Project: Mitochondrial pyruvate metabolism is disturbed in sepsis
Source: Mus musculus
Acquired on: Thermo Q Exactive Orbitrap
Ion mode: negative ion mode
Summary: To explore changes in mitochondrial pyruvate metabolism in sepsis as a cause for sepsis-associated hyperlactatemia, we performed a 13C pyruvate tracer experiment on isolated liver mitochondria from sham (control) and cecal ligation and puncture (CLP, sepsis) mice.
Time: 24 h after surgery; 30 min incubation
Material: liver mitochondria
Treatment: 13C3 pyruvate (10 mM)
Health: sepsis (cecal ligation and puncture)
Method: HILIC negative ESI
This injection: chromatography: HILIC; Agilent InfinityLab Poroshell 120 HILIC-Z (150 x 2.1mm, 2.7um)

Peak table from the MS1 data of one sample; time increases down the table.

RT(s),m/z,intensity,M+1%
2041,814.557,1.2e6,51
2041,764.511,7.1e5,-
2042,761.579,7.4e5,48
2043,147.030,4.9e5,-
2044,763.509,2.6e6,-
2044,529.477,7.5e5,-
2046,714.506,5.7e5,-
2047,297.278,5.2e5,-
2047,145.014,5.3e5,-
2050,141.017,1.2e7,-
2051,87.045,1.5e7,-
2051,130.944,1.1e7,-
2051,226.144,7.1e6,-
2053,480.308,1.9e6,-
2054,202.108,7.6e5,-
2054,212.070,5.9e5,-
2054,130.944,1.0e7,-
2055,147.030,5.3e5,-
2059,450.357,4.8e5,36
2059,87.045,1.5e7,-
2059,174.113,4.8e5,-
2060,108.996,2.2e6,-
2060,75.009,1.7e6,-
2060,117.056,9.8e5,-
2062,96.960,9.7e5,-
2063,214.181,1.3e6,-
2064,130.944,1.1e7,-
2064,169.017,1.7e6,-
2064,94.980,7.1e5,-
2064,147.030,5.6e5,-
2064,171.066,4.8e5,-
2066,87.045,1.5e7,-
2066,155.002,1.8e6,-
2067,113.022,3.7e6,-
2068,130.944,9.8e6,-
2068,116.928,5.0e6,-
2069,302.232,5.0e5,-
2069,183.027,5.7e5,-
2069,172.957,5.1e5,-
2070,130.944,9.3e6,-
2072,100.933,5.9e6,-
2072,185.043,1.1e6,-
2073,127.001,1.1e7,-
2073,166.993,5.1e5,-
2073,99.006,1.4e6,-
2073,112.985,1.1e6,-
2073,210.999,5.9e5,-
2074,181.009,2.5e6,4
2074,246.980,7.8e5,-
2074,169.012,7.1e5,-
2075,169.048,3.6e6,-
2075,248.996,1.1e6,-
2075,235.017,7.1e5,-
2075,157.012,6.0e5,-
2075,303.003,1.2e6,-
2075,251.050,1.1e6,-
2075,317.019,7.7e5,-
2075,385.006,5.3e5,-
2076,263.011,4.9e6,7
2076,116.972,7.6e5,-
2077,330.998,1.3e6,10
2077,345.013,4.7e6,-
2077,277.027,1.4e6,-
2077,359.029,4.9e5,-
2078,413.001,6.5e5,-
2078,415.056,6.2e5,-
2079,127.001,1.1e7,4
2079,209.004,2.6e6,-
2079,567.027,7.7e5,18
2079,509.021,6.5e5,16
2080,373.008,3.0e6,-
2080,306.025,2.4e6,18
2080,427.017,2.0e6,12
2080,333.052,9.5e5,14
2080,485.023,9.2e5,15
2080,470.031,8.5e5,-
2080,537.016,7.8e5,-
2080,715.037,5.6e5,21
2080,649.029,5.4e5,-
2080,387.024,1.3e7,11
2080,224.023,1.6e6,21
2081,455.012,1.5e6,13
2081,469.028,5.7e6,-
2081,551.031,2.1e6,18
2082,130.944,7.9e6,-
2082,291.006,4.3e6,8
2083,633.034,1.0e6,-
2083,127.996,5.4e5,-
2084,130.944,7.3e6,-
2084,143.021,1.3e6,-
2084,141.020,8.4e5,16
2088,127.001,1.1e7,-
2088,113.024,2.1e6,-
2089,130.944,8.3e6,-
2094,299.004,1.1e6,-
2094,87.045,1.0e7,-
2094,130.944,7.8e6,-
2094,320.995,6.1e5,-
2095,447.033,7.5e5,19
2097,161.045,5.1e6,-
2098,130.944,8.0e6,1
2098,462.088,1.2e6,-
2098,141.020,5.8e5,-
2098,283.027,4.8e6,5
2098,365.029,1.6e6,13
2099,284.027,4.8e5,-
2099,203.022,2.7e6,-
2101,187.009,1.5e6,5
2103,269.012,6.5e5,14
2103,398.980,5.5e5,-
2104,202.026,2.5e6,-
2104,156.991,2.0e6,-
2104,381.007,1.0e6,11
2106,119.035,1.4e6,-
2107,189.008,6.2e5,-
2107,359.012,5.8e5,-
2110,299.004,4.2e6,-
2110,189.979,1.1e6,-
2110,220.995,6.9e5,-
2110,399.978,6.9e5,12
2110,202.987,2.1e6,-
2113,115.921,1.3e7,-
2114,221.982,2.7e6,6
2114,235.998,1.4e6,7
2115,115.921,1.3e7,-
2115,374.990,8.0e5,-
2116,230.979,6.7e5,-
2117,314.977,9.5e5,-
2117,232.974,1.0e7,7
2117,263.992,3.9e6,-
2117,231.978,7.9e5,-
2119,116.928,3.7e6,-
2120,207.967,1.6e6,-
2121,249.977,2.9e6,-
2122,291.987,8.3e5,-
2123,393.961,1.2e6,-
2124,218.959,5.0e5,-
2124,115.921,1.2e7,-
2124,392.963,8.2e5,-
2127,115.921,1.3e7,-
2128,116.928,4.5e6,-
2128,158.939,4.8e6,-
2131,116.928,4.5e6,-
2137,113.024,1.9e6,-
2138,115.921,1.5e7,-
2138,116.928,5.0e6,-
2142,113.024,1.9e6,-
2145,113.024,1.8e6,-
2145,130.944,6.1e6,-
2145,116.928,5.2e6,-
2154,119.035,1.2e6,-
2155,113.024,1.8e6,-
2155,130.944,6.2e6,-
2160,130.944,5.8e6,-
2165,115.921,1.5e7,-
2165,116.928,6.7e6,-
2165,130.944,6.0e6,-
2169,116.928,6.7e6,-
2170,130.944,5.7e6,1
2172,130.944,6.5e6,1
2172,158.939,3.7e6,-
2176,130.944,5.9e6,-
2178,116.928,6.9e6,-
2179,115.920,1.3e7,-
2179,116.928,6.8e6,-
2181,116.928,7.6e6,-
2188,116.928,8.1e6,-
2188,130.944,6.0e6,1
2188,119.035,1.6e6,-
2192,116.928,8.1e6,-
2193,130.944,6.0e6,-
2193,116.928,8.6e6,-
2200,141.017,1.3e7,-
2202,161.045,3.3e6,-
2203,130.944,5.5e6,-
2203,119.035,1.2e6,6
2205,115.921,1.1e7,-
2205,161.045,3.1e6,-
2206,141.017,1.3e7,-
2207,130.944,5.5e6,-
2207,100.933,3.6e6,-
2208,116.928,8.1e6,-
2212,115.921,1.2e7,-
2217,161.045,3.4e6,-
